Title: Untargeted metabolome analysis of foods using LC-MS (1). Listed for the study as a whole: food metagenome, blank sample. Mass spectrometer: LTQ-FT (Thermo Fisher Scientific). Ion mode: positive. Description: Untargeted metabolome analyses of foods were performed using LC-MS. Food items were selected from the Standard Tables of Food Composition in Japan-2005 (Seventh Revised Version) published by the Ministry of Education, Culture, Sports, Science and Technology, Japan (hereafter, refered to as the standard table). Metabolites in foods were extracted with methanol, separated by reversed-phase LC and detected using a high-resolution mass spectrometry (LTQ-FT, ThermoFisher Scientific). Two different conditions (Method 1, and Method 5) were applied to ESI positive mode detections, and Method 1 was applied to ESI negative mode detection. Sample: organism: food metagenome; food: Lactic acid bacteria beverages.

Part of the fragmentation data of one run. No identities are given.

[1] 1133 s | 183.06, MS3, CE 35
strong (>30%): 165.9355
medium (5-30%): 137.0812

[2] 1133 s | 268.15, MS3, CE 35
strong (>30%): 212.0524
medium (5-30%): 252.1734
weak (<5%): 183.9098

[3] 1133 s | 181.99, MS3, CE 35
strong (>30%): 164.9472
medium (5-30%): 136.0172

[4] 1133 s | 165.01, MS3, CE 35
strong (>30%): 146.9750 118.9792
medium (5-30%): 122.9570
weak (<5%): 120.9575

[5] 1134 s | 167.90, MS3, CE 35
strong (>30%): 126.0122 110.0193 149.9613 137.8061
medium (5-30%): 126.8961 122.0477 140.1458 96.9643
weak (<5%): 125.0968 79.9850 95.9771 108.8312

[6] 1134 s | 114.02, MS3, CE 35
strong (>30%): 95.9299

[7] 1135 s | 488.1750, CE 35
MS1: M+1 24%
strong (>30%): 182.0637
medium (5-30%): 164.9567
weak (<5%): 470.1960 146.9925

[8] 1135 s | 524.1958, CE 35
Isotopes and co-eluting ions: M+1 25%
strong (>30%): 182.0562
medium (5-30%): 164.9624 324.8962
weak (<5%): 506.0560 343.1208 344.2007 442.2134 423.6856 512.5531 514.5186 479.9500 162.9339 469.9264

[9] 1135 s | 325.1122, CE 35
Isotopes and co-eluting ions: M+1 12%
strong (>30%): 268.1400 288.8928
medium (5-30%): 269.2795 306.9186 271.0356 162.9253 259.0252 144.9706 126.8862
weak (<5%): 229.1274 307.7770 216.9317 253.1034 241.1341 289.8967 135.0741 212.1313 315.1976

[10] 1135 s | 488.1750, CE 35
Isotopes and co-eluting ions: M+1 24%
strong (>30%): 182.0552 183.0176
medium (5-30%): 165.0461 166.0316
weak (<5%): 471.0360 146.9860 147.9445 479.7272 398.9020 289.1776 470.3814 162.8679

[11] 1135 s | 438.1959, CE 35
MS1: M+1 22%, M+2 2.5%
strong (>30%): 132.0462 126.9759
medium (5-30%): 420.0828 394.1850 307.1121
weak (<5%): 287.2888 293.9774 270.9390 394.8291 162.9867 276.1075 372.7961 402.2682 393.4290 381.7513 258.2333 401.0575 242.9732

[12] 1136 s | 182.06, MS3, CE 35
strong (>30%): 164.9734
medium (5-30%): 135.9714
